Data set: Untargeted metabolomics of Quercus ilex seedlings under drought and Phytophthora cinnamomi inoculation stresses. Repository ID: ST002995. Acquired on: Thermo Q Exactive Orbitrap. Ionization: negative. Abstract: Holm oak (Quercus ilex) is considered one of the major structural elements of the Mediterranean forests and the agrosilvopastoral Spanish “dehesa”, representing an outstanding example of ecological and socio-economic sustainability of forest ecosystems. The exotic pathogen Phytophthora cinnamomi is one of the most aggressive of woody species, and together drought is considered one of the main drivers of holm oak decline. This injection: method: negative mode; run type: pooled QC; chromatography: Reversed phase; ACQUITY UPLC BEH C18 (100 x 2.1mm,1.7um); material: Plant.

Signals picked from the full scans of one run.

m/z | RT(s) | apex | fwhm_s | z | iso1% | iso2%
277.8207 | 796 | 3.5e6 | 2 | - | - | -
156.9249 | 796 | 2.2e6 | 3 | - | - | -
305.0486 | 796 | 1.5e6 | 5 | - | - | -
126.9528 | 796 | 1.4e6 | 3 | - | - | -
328.9110 | 796 | 1.1e6 | 2 | - | - | -
123.0120 | 796 | 1.0e6 | 3 | - | - | -
94.9250 | 796 | 8.8e5 | 2 | - | - | -
156.8951 | 796 | 8.5e5 | 1 | - | - | -
78.9589 | 797 | 7.1e6 | 2 | - | - | -
351.8426 | 797 | 2.4e6 | 2 | - | - | -
293.0488 | 797 | 1.7e6 | 5 | - | - | -
353.8399 | 797 | 1.5e6 | 2 | - | - | -
274.8868 | 797 | 8.5e5 | 5 | - | - | -
269.8763 | 797 | 7.8e5 | 3 | - | - | -
396.9547 | 797 | 1.6e6 | 4 | - | - | -
113.5593 | 797 | 1.3e6 | 3 | - | - | -
287.0379 | 797 | 1.0e6 | 4 | - | - | -
384.9346 | 797 | 3.9e6 | 2 | - | - | -
113.5571 | 797 | 3.7e6 | 2 | - | - | -
382.9394 | 797 | 2.0e6 | 2 | - | - | -
248.9091 | 797 | 1.6e6 | 4 | - | - | -
425.9088 | 797 | 1.1e6 | 1 | - | - | -
330.9207 | 797 | 1.0e6 | 3 | - | - | -
112.4153 | 797 | 9.3e5 | 3 | - | - | -
352.9028 | 797 | 9.2e5 | 4 | - | - | -
91.0036 | 798 | 4.0e6 | 6 | - | - | -
294.9144 | 798 | 1.4e6 | 2 | - | - | -
421.9143 | 798 | 9.8e5 | 1 | - | - | -
178.9776 | 798 | 1.7e6 | 9 | - | - | -
284.9156 | 798 | 2.6e6 | 10 | - | - | -
254.9262 | 798 | 8.9e5 | 4 | - | - | -
212.9385 | 798 | 1.3e6 | 9 | - | - | -
330.8699 | 798 | 1.2e6 | 11 | - | - | -
110.9852 | 798 | 1.2e6 | 18 | - | - | -
316.8532 | 798 | 8.8e5 | 8 | - | - | -
184.9436 | 798 | 7.8e5 | 11 | - | - | -
336.8869 | 799 | 2.3e6 | 13 | - | - | -
117.9286 | 799 | 2.3e6 | 8 | - | - | -
232.9021 | 799 | 8.6e5 | 9 | - | - | -
278.8986 | 799 | 2.6e6 | 9 | - | - | -
434.8641 | 799 | 1.0e6 | 13 | - | - | -
132.8677 | 800 | 2.8e6 | 3 | - | - | -
161.0454 | 800 | 4.9e6 | 26 | - | - | -
142.9749 | 800 | 3.6e6 | 4 | - | - | -
101.0242 | 800 | 1.3e6 | 5 | - | - | -
184.9568 | 801 | 1.1e6 | 9 | - | - | -
250.9439 | 801 | 1.1e6 | 8 | - | - | -
227.9126 | 801 | 1.4e6 | 14 | - | - | -
117.9286 | 802 | 2.1e6 | 22 | - | - | -
134.8649 | 802 | 1.6e6 | 10 | - | - | -
221.9466 | 802 | 7.0e6 | 13 | - | - | -
125.0242 | 802 | 4.3e6 | 1 | - | - | -
142.9749 | 802 | 4.3e6 | 2 | - | - | -
412.8821 | 802 | 2.1e6 | 51 | - | - | -
315.8448 | 802 | 1.9e6 | 39 | - | - | -
98.9737 | 802 | 1.8e6 | 68 | - | - | -
173.0453 | 802 | 1.3e6 | 17 | - | - | -
270.8891 | 802 | 1.2e6 | 11 | - | - | -
136.8630 | 802 | 8.3e5 | 10 | - | - | -
100.9335 | 803 | 3.4e6 | 6 | - | - | -
132.8677 | 803 | 2.8e6 | 3 | - | - | -
101.0242 | 803 | 1.2e6 | 3 | - | - | -
294.8709 | 804 | 8.9e5 | 20 | - | - | -
113.9887 | 805 | 7.5e6 | 15 | - | - | -
109.0293 | 805 | 1.2e6 | 24 | - | - | -
123.0086 | 805 | 1.2e6 | 16 | - | - | -
247.8577 | 806 | 4.8e6 | 35 | - | - | -
345.8344 | 806 | 2.1e6 | 27 | - | - | -
145.9306 | 807 | 1.9e6 | 24 | - | - | -
443.8118 | 807 | 1.6e6 | 32 | - | - | -
89.0243 | 808 | 1.9e6 | 12 | - | - | -
391.8401 | 808 | 9.4e5 | 40 | - | - | -
256.8736 | 808 | 9.3e5 | 45 | - | - | -
204.9020 | 808 | 5.3e6 | 52 | - | - | -
125.0242 | 808 | 4.7e6 | 4 | - | - | -
292.9233 | 808 | 3.8e6 | 52 | - | - | -
293.8633 | 808 | 3.4e6 | 39 | - | - | -
465.7940 | 808 | 1.1e6 | 30 | - | - | -
87.0087 | 808 | 8.9e5 | 55 | - | - | -
239.0770 | 808 | 1.1e6 | 33 | 1 | 12 | -
113.0242 | 809 | 1.0e6 | 11 | - | - | -
110.9757 | 810 | 6.7e6 | 7 | - | - | -
75.0087 | 810 | 8.2e5 | 22 | - | - | -
142.9749 | 810 | 4.4e6 | 3 | - | - | -
96.9660 | 811 | 1.1e6 | 3 | - | - | -
358.8193 | 811 | 9.1e5 | 29 | - | - | -
100.9335 | 811 | 2.1e6 | 3 | - | - | -
89.0243 | 812 | 2.0e6 | 4 | - | - | -
125.0242 | 815 | 3.8e6 | 9 | - | - | -
112.9820 | 815 | 2.3e6 | 2 | - | - | -
100.9335 | 815 | 1.9e6 | 3 | - | - | -
98.9558 | 818 | 1.0e6 | 56 | - | - | -
142.9749 | 820 | 4.0e6 | 9 | - | - | -
96.9663 | 822 | 9.1e5 | 5 | - | - | -
75.0086 | 822 | 8.3e5 | 2 | - | - | -
194.9370 | 823 | 2.2e6 | 49 | - | - | -
89.0243 | 823 | 1.7e6 | 1 | - | - | -
100.9335 | 823 | 1.8e6 | 8 | - | - | -
145.9306 | 824 | 1.7e6 | 10 | - | - | -
247.8484 | 825 | 7.7e5 | 40 | - | - | -
